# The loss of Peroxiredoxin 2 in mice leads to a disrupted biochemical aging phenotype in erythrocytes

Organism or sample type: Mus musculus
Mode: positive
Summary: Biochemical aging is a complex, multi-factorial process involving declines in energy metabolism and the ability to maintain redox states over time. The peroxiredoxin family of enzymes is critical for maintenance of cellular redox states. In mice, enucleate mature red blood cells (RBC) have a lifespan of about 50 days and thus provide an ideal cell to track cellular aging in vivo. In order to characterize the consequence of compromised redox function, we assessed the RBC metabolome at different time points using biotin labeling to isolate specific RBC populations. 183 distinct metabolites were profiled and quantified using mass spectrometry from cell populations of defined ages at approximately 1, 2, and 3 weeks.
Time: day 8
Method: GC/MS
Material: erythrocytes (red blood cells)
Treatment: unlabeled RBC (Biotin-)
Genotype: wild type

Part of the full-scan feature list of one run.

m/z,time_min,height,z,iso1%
355.1,5.13,9.5e4,-,-
206.0,5.16,1.0e5,-,-
280.8,5.16,9.2e4,-,-
96.2,5.16,8.2e4,-,-
133.1,5.17,8.7e4,-,-
55.1,5.17,7.6e4,-,-
195.0,5.17,3.0e5,1,6
56.1,5.17,1.9e5,-,-
209.1,5.17,1.8e5,-,-
210.2,5.17,1.2e5,-,-
70.1,5.17,1.0e5,-,-
58.1,5.18,7.8e4,-,-
191.9,5.18,1.2e5,-,-
68.5,5.19,6.8e4,-,-
66.0,5.20,7.4e4,-,-
146.7,5.21,1.8e5,-,-
115.1,5.21,8.6e4,-,-
100.0,5.22,1.3e5,-,-
55.2,5.22,6.4e4,-,-
242.1,5.22,1.4e5,1,28
192.1,5.23,3.0e5,-,-
100.2,5.23,1.9e5,-,-
99.4,5.23,1.2e5,-,-
71.4,5.23,7.9e4,-,-
58.1,5.23,8.9e4,-,-
66.3,5.23,8.0e4,-,-
206.3,5.24,9.4e4,-,-
145.9,5.24,6.2e4,-,-
117.1,5.25,1.1e5,-,-
191.2,5.25,9.1e4,-,-
96.2,5.25,7.0e4,-,-
78.1,5.26,6.2e4,-,-
281.4,5.27,9.9e4,-,-
151.0,5.28,1.1e5,1,12
179.1,5.28,1.1e5,-,-
59.1,5.29,8.7e4,-,-
86.2,5.30,7.1e4,-,-
196.3,5.30,8.6e4,-,-
84.2,5.30,2.5e5,-,-
129.1,5.30,8.5e4,-,-
206.1,5.30,8.2e4,-,-
83.6,5.30,8.2e4,-,-
181.0,5.30,7.4e4,-,-
68.3,5.30,7.2e4,-,-
82.2,5.30,7.0e4,-,-
100.0,5.31,1.7e5,-,-
196.0,5.31,1.3e5,1,22
192.3,5.31,1.1e5,-,-
69.0,5.31,2.3e5,-,-
282.2,5.31,1.3e5,-,-
283.2,5.31,7.1e4,-,-
58.9,5.31,6.6e4,-,-
66.1,5.32,7.9e4,-,-
132.3,5.32,6.7e4,-,-
117.0,5.32,6.7e4,-,-
78.1,5.32,2.5e5,-,-
51.0,5.32,1.9e5,-,-
133.1,5.32,1.8e5,-,-
79.0,5.32,1.3e5,-,-
120.1,5.32,1.2e5,-,-
55.2,5.32,9.2e4,-,-
89.0,5.32,9.1e4,-,-
64.2,5.32,7.4e4,-,-
221.1,5.32,7.0e4,-,-
63.2,5.32,6.9e4,-,-
103.1,5.32,6.8e4,-,-
114.0,5.32,6.3e4,-,-
105.0,5.33,2.8e5,-,-
56.1,5.33,1.7e5,-,-
57.1,5.33,1.1e5,-,-
119.2,5.33,1.1e5,-,-
145.8,5.33,9.1e4,-,-
83.0,5.33,8.1e4,-,-
62.9,5.33,7.4e4,-,-
68.1,5.33,7.0e4,-,-
128.1,5.33,6.6e4,-,-
70.0,5.33,1.8e5,-,-
89.5,5.33,1.3e5,-,-
131.1,5.33,8.9e4,-,-
71.1,5.33,8.5e4,-,-
199.1,5.33,7.7e4,-,-
104.1,5.33,6.2e4,-,-
206.0,5.35,6.5e4,-,-
66.0,5.38,7.1e4,-,-
188.2,5.38,1.7e5,-,-
202.2,5.38,1.5e5,-,-
144.2,5.38,1.3e5,-,-
145.2,5.38,7.3e4,-,-
241.1,5.40,2.9e5,1,19
133.2,5.40,9.1e4,-,-
267.0,5.41,6.5e4,-,-
171.2,5.42,1.6e5,-,-
144.2,5.42,1.2e5,-,-
187.9,5.42,1.2e5,-,-
245.2,5.42,1.1e5,-,-
131.2,5.42,1.1e5,-,-
158.2,5.42,8.5e4,-,-
334.8,5.42,6.8e4,-,-
246.1,5.42,6.8e4,-,-
209.2,5.42,2.6e5,1,25
191.1,5.42,2.4e5,-,-
70.1,5.42,2.4e5,-,-
226.2,5.42,2.4e5,-,-
252.1,5.42,2.0e5,1,7
205.1,5.42,1.9e5,-,-
116.1,5.42,1.6e5,-,-
59.1,5.42,1.5e5,-,-
247.6,5.42,1.4e5,-,-
224.0,5.42,1.3e5,-,-
206.3,5.42,1.3e5,-,-
193.2,5.42,1.3e5,-,-
189.2,5.42,1.2e5,-,-
227.1,5.42,1.2e5,-,-
174.1,5.42,1.2e5,-,-
247.1,5.42,9.8e4,-,-
233.2,5.42,8.9e4,-,-
152.0,5.42,8.9e4,-,-
155.1,5.42,7.8e4,-,-
119.1,5.42,7.2e4,-,-
129.4,5.42,7.2e4,-,-
276.1,5.42,7.1e4,1,24
78.0,5.42,7.0e4,-,-
232.2,5.43,2.5e5,-,-
208.1,5.43,2.1e5,-,-
133.2,5.43,2.1e5,-,-
220.0,5.43,1.8e5,-,-
192.2,5.43,1.8e5,-,-
100.0,5.43,1.8e5,-,-
130.1,5.43,1.7e5,-,-
159.1,5.43,1.6e5,-,-
168.2,5.43,1.3e5,-,-
340.3,5.43,9.1e4,-,-
190.1,5.43,9.1e4,-,-
87.1,5.43,8.7e4,-,-
132.1,5.43,8.6e4,-,-
219.2,5.43,8.1e4,-,-
115.1,5.43,7.8e4,-,-
116.9,5.43,6.3e4,-,-
118.2,5.43,6.2e4,-,-
146.2,5.43,1.4e5,-,-
125.6,5.44,9.8e4,-,-
96.0,5.44,6.6e4,-,-
355.1,5.45,9.0e4,1,25
267.1,5.45,7.5e4,-,-
125.2,5.45,8.8e4,-,-
127.2,5.45,8.5e4,-,-
84.1,5.45,1.7e5,-,-
208.7,5.46,9.9e4,-,-
98.0,5.46,9.6e4,-,-
71.1,5.46,2.8e5,-,-
86.1,5.46,2.1e5,-,-
56.1,5.46,1.9e5,-,-
99.2,5.46,1.7e5,-,-
58.2,5.47,2.8e5,-,-
55.2,5.47,7.5e4,-,-
211.2,5.48,1.2e5,1,16
66.0,5.49,7.6e4,-,-
281.2,5.49,1.6e5,-,-
283.1,5.49,6.5e4,-,-
198.2,5.49,6.3e4,-,-
282.2,5.50,7.3e4,-,-
206.7,5.50,1.4e5,-,-
144.2,5.53,8.0e4,-,-
114.2,5.53,1.3e5,-,-
84.1,5.54,1.3e5,-,-
86.1,5.54,1.4e5,-,-
393.1,5.55,8.2e4,-,-
392.1,5.56,1.6e5,-,-
96.0,5.56,7.8e4,-,-
251.1,5.56,6.6e4,-,-
336.2,5.57,3.0e5,1,34
191.1,5.57,2.9e5,-,-
209.2,5.57,2.4e5,1,19
208.1,5.57,2.4e5,-,-
206.2,5.57,2.2e5,-,-
133.1,5.57,2.1e5,-,-
192.1,5.57,1.9e5,-,-
252.2,5.57,1.8e5,1,18
146.2,5.57,1.8e5,-,-
76.1,5.57,1.3e5,-,-
151.1,5.57,1.2e5,-,-
71.0,5.57,1.1e5,-,-
218.2,5.57,1.0e5,-,-
100.4,5.57,8.4e4,-,-
119.0,5.57,8.3e4,-,-
390.2,5.57,8.0e4,-,-
195.1,5.57,7.2e4,-,-
340.2,5.57,6.4e4,-,-
220.1,5.57,2.9e5,-,-
189.1,5.57,2.6e5,-,-
193.1,5.57,1.7e5,-,-
188.2,5.57,1.7e5,-,-
59.1,5.57,1.6e5,1,9
219.0,5.57,1.4e5,-,-
219.5,5.57,1.2e5,-,-
190.1,5.57,1.2e5,-,-
204.2,5.57,1.1e5,-,-
131.0,5.57,9.9e4,-,-
232.2,5.57,9.2e4,-,-
145.1,5.57,8.3e4,-,-
158.0,5.57,8.1e4,-,-
203.3,5.57,6.7e4,-,-
175.2,5.57,6.4e4,-,-
177.1,5.57,6.4e4,-,-
194.0,5.57,6.3e4,-,-
131.2,5.57,1.2e5,-,-
174.1,5.57,8.8e4,-,-
186.1,5.62,1.7e5,1,21
78.1,5.62,1.4e5,-,-
188.1,5.62,1.2e5,-,-
195.3,5.62,9.2e4,-,-
55.0,5.62,9.0e4,-,-
197.1,5.63,2.3e5,-,-
56.1,5.63,2.3e5,-,-
76.2,5.63,2.1e5,-,-
367.2,5.63,6.2e4,-,-
70.2,5.63,1.0e5,-,-
144.8,5.63,7.2e4,-,-
100.0,5.64,2.9e5,-,-
177.2,5.64,2.7e5,-,-
152.1,5.64,1.8e5,-,-
193.1,5.64,1.7e5,-,-
145.2,5.64,1.5e5,-,-
175.2,5.64,1.5e5,-,-
59.1,5.64,1.4e5,-,-
176.2,5.64,1.3e5,-,-
194.2,5.64,1.1e5,-,-
117.2,5.64,1.0e5,-,-
69.9,5.64,8.2e4,-,-
102.1,5.64,7.6e4,-,-
206.3,5.64,7.4e4,-,-
170.1,5.64,7.0e4,-,-
241.7,5.64,6.6e4,-,-
228.2,5.64,6.5e4,-,-
133.1,5.64,2.7e5,1,11
150.3,5.64,2.3e5,-,-
221.1,5.64,2.2e5,-,-
131.2,5.64,2.0e5,-,-
146.0,5.64,2.0e5,-,-
243.2,5.64,1.8e5,1,27
191.2,5.64,1.6e5,-,-
242.2,5.64,1.5e5,-,-
168.0,5.64,1.4e5,-,-
58.1,5.64,1.4e5,-,-
266.2,5.64,1.4e5,-,-
71.2,5.64,1.3e5,-,-
132.1,5.64,1.1e5,-,-
222.1,5.64,8.9e4,-,-
66.1,5.64,8.7e4,-,-
157.9,5.64,8.6e4,-,-
130.6,5.64,8.1e4,-,-
153.1,5.64,8.0e4,-,-
119.1,5.64,7.8e4,-,-
224.2,5.64,7.1e4,-,-
178.1,5.64,7.0e4,-,-
159.3,5.64,6.6e4,-,-
116.8,5.64,7.7e4,-,-
189.1,5.64,7.1e4,-,-
115.1,5.64,6.9e4,-,-
282.0,5.65,2.8e5,1,24
120.2,5.65,6.8e4,-,-
264.8,5.65,6.6e4,-,-
96.0,5.67,1.2e5,-,-
206.0,5.68,7.6e4,-,-
56.0,5.69,1.7e5,-,-
55.1,5.69,6.8e4,-,-
69.4,5.69,7.8e4,-,-
392.3,5.69,7.5e4,1,32
98.0,5.70,1.2e5,-,-
265.3,5.70,6.2e4,-,-
281.0,5.70,1.6e5,1,21
209.1,5.72,1.1e5,-,-
281.3,5.72,1.1e5,-,-
144.1,5.73,2.3e5,-,-
76.0,5.73,1.0e5,-,-
174.3,5.74,9.8e4,-,-
130.0,5.75,2.6e5,-,-
202.2,5.75,1.7e5,1,14
59.1,5.75,1.1e5,-,-
86.0,5.75,7.0e4,-,-
148.1,5.76,1.1e5,-,-
198.2,5.77,1.2e5,-,-
89.1,5.77,7.6e4,-,-
146.2,5.77,1.5e5,-,-
209.1,5.79,1.2e5,-,-
255.2,5.79,1.8e5,-,-
133.0,5.79,1.6e5,-,-
227.1,5.79,9.8e4,-,-
210.3,5.79,8.2e4,-,-
256.2,5.80,6.3e4,-,-
181.2,5.80,6.2e4,-,-
190.9,5.81,7.3e4,-,-
172.6,5.81,1.0e5,-,-
188.2,5.81,9.8e4,-,-
58.1,5.81,6.5e4,-,-
172.9,5.82,1.9e5,-,-
56.1,5.82,1.6e5,-,-
161.2,5.82,1.5e5,-,-
126.3,5.82,1.4e5,-,-
327.2,5.82,1.0e5,-,-
188.4,5.82,8.8e4,-,-
86.2,5.82,8.4e4,-,-
130.7,5.82,8.1e4,-,-
128.1,5.82,7.0e4,-,-
253.4,5.82,1.1e5,-,-
154.0,5.82,1.1e5,-,-
70.1,5.82,7.7e4,-,-
100.2,5.82,7.4e4,-,-
130.1,5.82,6.9e4,-,-
170.2,5.82,6.2e4,-,-
191.3,5.84,1.3e5,-,-
66.1,5.85,6.2e4,-,-
206.5,5.85,9.8e4,-,-
221.2,5.85,6.9e4,-,-
120.2,5.86,6.3e4,-,-
69.2,5.89,9.8e4,-,-
66.2,5.90,7.9e4,-,-
120.0,5.91,7.0e4,-,-
188.2,5.92,8.3e4,-,-
146.3,5.92,1.3e5,-,-
191.0,5.92,8.8e4,-,-
148.4,5.93,8.3e4,-,-
189.2,5.93,8.2e4,-,-
208.1,5.95,1.4e5,-,-
133.0,5.96,7.2e4,-,-
55.1,5.96,6.3e4,-,-
68.0,5.96,9.6e4,-,-
58.2,5.96,8.3e4,-,-
56.1,5.96,7.9e4,-,-
181.1,5.96,6.7e4,-,-
210.2,5.97,2.9e5,1,9
70.1,5.97,1.6e5,-,-
84.0,5.97,9.6e4,-,-
96.2,5.97,9.1e4,-,-
54.1,5.97,6.3e4,-,-
82.1,5.97,1.3e5,-,-
192.6,5.98,7.1e4,-,-
131.1,6.00,1.5e5,-,-
100.1,6.00,9.8e4,-,-
87.0,6.00,9.5e4,-,-
145.1,6.00,8.6e4,-,-
95.3,6.00,6.4e4,-,-
74.0,6.01,2.4e5,-,-
188.2,6.01,1.9e5,-,-
130.1,6.01,1.8e5,-,-
65.9,6.01,1.6e5,-,-
58.1,6.01,1.5e5,-,-
71.1,6.01,1.3e5,-,-
99.0,6.01,1.3e5,-,-
145.5,6.01,1.3e5,-,-
59.1,6.01,1.1e5,-,-
114.2,6.01,1.1e5,-,-
79.1,6.01,8.9e4,-,-
131.8,6.01,8.5e4,-,-
117.0,6.01,7.8e4,-,-
78.1,6.01,7.3e4,-,-
72.1,6.01,2.2e5,-,-
170.6,6.01,1.9e5,-,-
56.1,6.01,1.8e5,-,-
112.1,6.01,1.5e5,-,-
209.1,6.01,1.3e5,-,-
66.2,6.01,1.3e5,-,-
133.1,6.01,1.2e5,-,-
113.2,6.01,9.5e4,-,-
126.1,6.01,9.2e4,1,13
55.1,6.01,9.1e4,-,-
51.3,6.01,9.1e4,-,-
98.0,6.01,8.1e4,-,-
132.1,6.01,7.3e4,-,-
198.0,6.01,7.0e4,-,-
110.1,6.01,6.7e4,-,-
206.3,6.01,1.2e5,-,-
53.1,6.01,6.4e4,-,-
68.4,6.01,6.2e4,-,-
76.1,6.03,9.8e4,-,-
282.2,6.03,6.3e4,-,-
192.2,6.03,2.9e5,-,-
163.1,6.03,8.7e4,-,-
179.2,6.03,7.4e4,1,8
281.2,6.04,1.2e5,-,-
237.0,6.04,8.9e4,-,-
177.0,6.04,7.1e4,1,21
221.2,6.04,6.8e4,-,-
89.0,6.04,6.2e4,-,-
241.2,6.05,7.9e4,-,-
83.7,6.05,6.4e4,-,-
81.8,6.05,6.2e4,-,-
86.2,6.06,1.9e5,-,-
133.0,6.06,7.5e4,-,-
241.0,6.08,6.9e4,-,-
237.1,6.08,1.0e5,-,-
193.1,6.09,7.4e4,-,-
191.1,6.10,1.4e5,-,-
66.0,6.10,7.0e4,-,-
67.2,6.10,6.9e4,-,-
120.1,6.11,7.9e4,-,-
84.1,6.13,6.5e4,-,-
216.2,6.13,9.8e4,-,-
98.3,6.13,7.6e4,-,-
72.2,6.13,2.8e5,-,-
